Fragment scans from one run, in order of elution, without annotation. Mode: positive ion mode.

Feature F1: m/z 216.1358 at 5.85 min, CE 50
mz: 70.0650, int: 1000
mz: 71.0683, int: 628

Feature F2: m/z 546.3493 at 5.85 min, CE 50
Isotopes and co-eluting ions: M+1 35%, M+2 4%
mz: 61.2515, int: 210
mz: 69.2991, int: 179
mz: 70.0651, int: 807
mz: 70.2579, int: 203
mz: 77.6610, int: 220
mz: 215.1389, int: 226
mz: 228.4231, int: 1000
mz: 229.5900, int: 203

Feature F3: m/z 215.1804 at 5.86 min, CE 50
mz: 70.0650, int: 1000

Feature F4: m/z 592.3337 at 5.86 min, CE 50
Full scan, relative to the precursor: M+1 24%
mz: 70.0652, int: 1000
mz: 110.0708, int: 632
mz: 152.0574, int: 699
mz: 286.9253, int: 634
mz: 300.2480, int: 638
mz: 347.2022, int: 759

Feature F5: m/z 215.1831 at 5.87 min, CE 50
mz: 70.0650, int: 1000

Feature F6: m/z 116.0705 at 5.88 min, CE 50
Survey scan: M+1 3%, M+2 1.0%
mz: 70.0650, int: 1000
mz: 116.0705, int: 191

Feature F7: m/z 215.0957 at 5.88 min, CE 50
mz: 70.0650, int: 1000

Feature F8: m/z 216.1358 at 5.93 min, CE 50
mz: 70.0650, int: 1000
mz: 71.0683, int: 590

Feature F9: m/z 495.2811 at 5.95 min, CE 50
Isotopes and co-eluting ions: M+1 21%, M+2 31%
mz: 70.0648, int: 235
mz: 79.5886, int: 172
mz: 97.6816, int: 194
mz: 108.7593, int: 208
mz: 190.4772, int: 152
mz: 210.9792, int: 172
mz: 228.4040, int: 1000
mz: 228.4364, int: 554
mz: 348.1620, int: 153

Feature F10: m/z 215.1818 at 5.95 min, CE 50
mz: 70.0650, int: 1000

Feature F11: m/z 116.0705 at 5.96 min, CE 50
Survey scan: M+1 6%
mz: 70.0651, int: 1000
mz: 116.0705, int: 187

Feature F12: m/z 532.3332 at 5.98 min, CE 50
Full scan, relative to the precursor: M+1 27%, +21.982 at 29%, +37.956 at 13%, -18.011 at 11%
mz: 70.0652, int: 757
mz: 217.8179, int: 377
mz: 228.4026, int: 1000
mz: 228.4321, int: 849

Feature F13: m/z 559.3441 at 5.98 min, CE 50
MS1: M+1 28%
mz: 70.0650, int: 1000
mz: 86.0962, int: 844
mz: 106.9989, int: 815
mz: 171.9191, int: 719
mz: 239.7827, int: 684
mz: 434.1906, int: 758
mz: 510.2604, int: 743

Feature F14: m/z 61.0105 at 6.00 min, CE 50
mz: 45.9871, int: 78
mz: 50.7166, int: 20
mz: 61.0106, int: 1000

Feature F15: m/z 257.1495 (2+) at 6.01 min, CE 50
mz: 67.8767, int: 69
mz: 70.0651, int: 269
mz: 84.0808, int: 156
mz: 98.0600, int: 408
mz: 98.0963, int: 864
mz: 126.0548, int: 88
mz: 228.4053, int: 1000
mz: 228.4372, int: 417

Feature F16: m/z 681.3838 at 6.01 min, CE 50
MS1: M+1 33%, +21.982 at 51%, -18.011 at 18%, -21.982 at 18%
mz: 72.0807, int: 789
mz: 86.0964, int: 1000
mz: 301.9787, int: 603

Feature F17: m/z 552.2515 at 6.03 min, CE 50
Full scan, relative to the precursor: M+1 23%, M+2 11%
mz: 63.6039, int: 87
mz: 70.0651, int: 252
mz: 110.5433, int: 82
mz: 114.7364, int: 86
mz: 122.7939, int: 80
mz: 151.5363, int: 85
mz: 164.2291, int: 95
mz: 222.4836, int: 89
mz: 228.4172, int: 1000
mz: 352.9620, int: 86

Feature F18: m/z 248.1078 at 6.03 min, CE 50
mz: 70.0650, int: 1000
mz: 71.0683, int: 542

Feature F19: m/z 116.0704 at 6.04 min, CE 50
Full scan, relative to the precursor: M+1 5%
mz: 70.0650, int: 1000
mz: 116.0705, int: 180

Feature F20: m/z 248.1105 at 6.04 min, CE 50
mz: 70.0650, int: 1000
mz: 71.0683, int: 530

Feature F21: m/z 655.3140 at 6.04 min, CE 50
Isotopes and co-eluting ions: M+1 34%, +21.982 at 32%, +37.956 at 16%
mz: 71.1930, int: 260
mz: 72.0808, int: 390
mz: 87.3211, int: 279
mz: 95.3707, int: 302
mz: 127.7664, int: 261
mz: 169.7266, int: 318
mz: 173.1279, int: 1000
mz: 228.4162, int: 922
mz: 285.9983, int: 271

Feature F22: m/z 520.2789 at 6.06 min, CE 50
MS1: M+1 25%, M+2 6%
mz: 68.6584, int: 235
mz: 70.0651, int: 1000
mz: 90.2957, int: 262
mz: 101.0473, int: 194
mz: 122.1822, int: 189
mz: 228.4103, int: 683

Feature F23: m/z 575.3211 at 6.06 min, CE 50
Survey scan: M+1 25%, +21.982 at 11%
mz: 63.9664, int: 852
mz: 86.0595, int: 812
mz: 86.0965, int: 1000
mz: 209.1273, int: 842
mz: 365.1015, int: 933
mz: 397.1475, int: 798
mz: 504.1766, int: 753

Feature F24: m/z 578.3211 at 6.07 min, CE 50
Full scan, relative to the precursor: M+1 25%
mz: 70.0650, int: 1000
mz: 76.8721, int: 558
mz: 179.8635, int: 489
mz: 349.7366, int: 595

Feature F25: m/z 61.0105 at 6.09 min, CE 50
mz: 42.0339, int: 12
mz: 45.9871, int: 94
mz: 61.0106, int: 1000

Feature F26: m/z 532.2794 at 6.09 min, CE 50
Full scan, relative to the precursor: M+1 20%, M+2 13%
mz: 70.0650, int: 959
mz: 85.0848, int: 802
mz: 90.9239, int: 1000
mz: 321.3379, int: 896

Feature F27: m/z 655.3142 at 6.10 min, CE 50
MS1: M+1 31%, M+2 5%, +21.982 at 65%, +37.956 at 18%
mz: 93.8543, int: 186
mz: 163.2091, int: 155
mz: 228.4047, int: 1000
mz: 228.4352, int: 446
mz: 247.9227, int: 171

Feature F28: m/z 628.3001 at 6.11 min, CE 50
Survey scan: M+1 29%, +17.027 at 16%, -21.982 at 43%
mz: 70.0653, int: 1000
mz: 75.8913, int: 438
mz: 228.2623, int: 425
mz: 589.7188, int: 418

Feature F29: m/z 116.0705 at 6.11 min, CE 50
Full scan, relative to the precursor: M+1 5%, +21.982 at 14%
mz: 70.0650, int: 1000
mz: 116.0705, int: 182

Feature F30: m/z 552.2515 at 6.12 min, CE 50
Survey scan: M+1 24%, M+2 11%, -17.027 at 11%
mz: 70.0652, int: 1000
mz: 169.8164, int: 430
mz: 169.8353, int: 305
mz: 538.7552, int: 312

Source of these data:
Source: Escherichia coli
Mass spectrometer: Thermo Orbitrap Exploris 240
Material: culture supernatant
Time: 2 h
Treatment: untreated growth control
Strain: clinical isolate
Run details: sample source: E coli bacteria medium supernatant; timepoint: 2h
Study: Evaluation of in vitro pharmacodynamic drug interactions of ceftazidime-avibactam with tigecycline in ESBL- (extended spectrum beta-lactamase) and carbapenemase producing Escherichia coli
